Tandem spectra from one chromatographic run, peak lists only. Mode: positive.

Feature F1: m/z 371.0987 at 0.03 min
91.0571 161
149.0441 151
151.0410 63
167.0548 49
169.0508 22
266.9984 34
268.9772 84
281.0504 34
283.0468 42
285.0083 999
299.0603 74
301.0574 82
339.0363 25
355.0680 353

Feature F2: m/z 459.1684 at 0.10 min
107.9153 151
322.8925 105
326.9277 141
344.9362 153
345.9405 114
354.9789 86
364.9186 102
368.8932 155
373.2899 102
373.9505 319
374.8777 174
387.0258 168
395.8393 404
396.9388 83
399.0782 205
400.8040 132
403.1034 196
413.9116 106
414.9618 166
415.8757 109
416.9604 93
422.9780 92
429.1390 121
440.9858 999
442.0158 438
447.8540 128
450.8808 151
453.4623 91

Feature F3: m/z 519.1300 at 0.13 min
280.9948 601
369.3558 153
382.9693 221
404.8645 224
405.9180 184
422.8622 669
424.0133 193
433.8654 574
434.8531 222
442.9919 127
446.4504 163
455.9592 367
456.8539 440
459.3126 151
474.2479 154
477.8434 195
482.9076 140
484.1889 195
488.8392 149
491.2304 114
495.9655 128
500.6710 850
501.2757 709
502.0423 754
503.0838 999
507.3078 674
508.2694 144
510.4978 117

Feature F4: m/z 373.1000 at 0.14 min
91.0569 189
104.8768 34
106.0864 34
111.0436 174
125.0956 37
125.9916 35
145.8396 35
151.0414 74
169.0853 68
187.0954 544
192.2468 36
203.1164 33
227.1284 46
229.8702 34
270.9756 69
283.2610 224
284.2684 52
285.0084 306
286.0085 126
287.0053 999
357.0654 512

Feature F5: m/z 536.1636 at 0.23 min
91.0571 20
149.0442 431
167.0547 148
221.0833 92
223.0626 87
225.0421 30
239.0939 58
281.0499 637
299.0603 999
326.9635 28
341.0161 74
344.9746 240
359.0269 143
415.0344 341

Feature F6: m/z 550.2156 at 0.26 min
100.0599 35
139.0436 42
149.0441 429
167.0543 132
184.0735 69
193.9277 39
203.1024 42
221.0834 999
225.0419 681
227.0211 51
239.0940 583
274.3097 35
281.0491 204
295.1010 217
299.0599 306
313.1068 39
355.0670 85
369.1214 116
419.0344 39
440.4765 48
449.7718 43
454.2729 40
517.1685 38

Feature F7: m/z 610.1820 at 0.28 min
91.0572 32
149.0441 132
167.0547 44
221.0832 261
239.0936 122
268.9769 33
281.0498 120
285.0081 343
299.0602 214
344.9743 54
355.0679 999
400.9823 101
415.0340 78
418.9935 65

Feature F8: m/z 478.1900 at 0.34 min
220.9266 27
223.0773 22
297.0838 36
337.1606 23
342.1588 22
369.0527 35
370.0829 24
371.0594 221
415.2235 23
419.1114 23
434.1770 27
441.8477 20
443.0989 31
445.1533 65
450.3701 26
460.1284 374
461.0815 999
461.9261 63
468.8205 58
469.6964 81

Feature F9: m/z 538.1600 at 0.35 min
149.0442 713
150.0430 80
151.0410 149
167.0547 249
169.0519 69
221.0830 131
223.0639 99
225.0575 66
239.0938 55
281.0499 582
282.0505 264
283.0472 622
299.0602 880
300.0601 392
301.0576 999
343.0104 116
344.9753 141
345.9739 107
346.9727 363
359.0286 56
360.0272 78
361.0251 216
415.0344 78
416.0345 104
417.0326 539
460.9515 95
521.9143 164
522.9140 150

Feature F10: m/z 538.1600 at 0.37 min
280.9798 88
281.9526 47
282.9853 117
504.0618 22
505.0854 368
519.3867 46
520.4115 182
521.1245 999
522.0135 22
528.9260 26

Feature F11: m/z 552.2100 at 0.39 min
221.0593 184
222.0171 70
223.0306 115
239.1025 27
273.7413 26
295.0629 76
297.1113 83
369.0141 72
370.0538 71
371.0958 191
444.1537 40
445.0856 151
453.1863 28
454.3528 38
492.3037 63
493.2946 31
494.3031 29
508.2752 86
509.3547 29
516.2805 59
517.3484 55
519.1645 44
522.7886 29
530.1739 28
534.1860 612
535.1762 999
543.0080 87
543.9394 47

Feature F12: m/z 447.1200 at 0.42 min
141.1884 28
289.1433 42
307.2159 25
343.1038 47
347.2101 22
349.2189 29
357.1589 27
383.2788 26
384.2861 23
385.2862 39
387.1793 48
393.2269 25
400.3026 25
401.2646 46
402.1894 22
403.1916 144
404.1479 30
411.2604 77
412.2949 24
419.1810 44
425.0231 37
428.2461 115
429.1867 624
430.1939 277
431.0877 999
431.9117 30
437.9295 166
438.8847 77

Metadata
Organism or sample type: Homo sapiens
Mass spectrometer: LTQ Orbitrap Velos
Preparation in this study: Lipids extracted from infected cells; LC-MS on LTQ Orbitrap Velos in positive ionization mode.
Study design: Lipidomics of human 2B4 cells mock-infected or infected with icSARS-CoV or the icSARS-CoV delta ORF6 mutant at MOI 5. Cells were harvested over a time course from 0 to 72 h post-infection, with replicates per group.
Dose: MOI 5
Time: 0 h post-infection
Material: cells
Treatment: icSARS-CoV infection
Method: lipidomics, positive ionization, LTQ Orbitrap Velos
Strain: 2B4
Dataset: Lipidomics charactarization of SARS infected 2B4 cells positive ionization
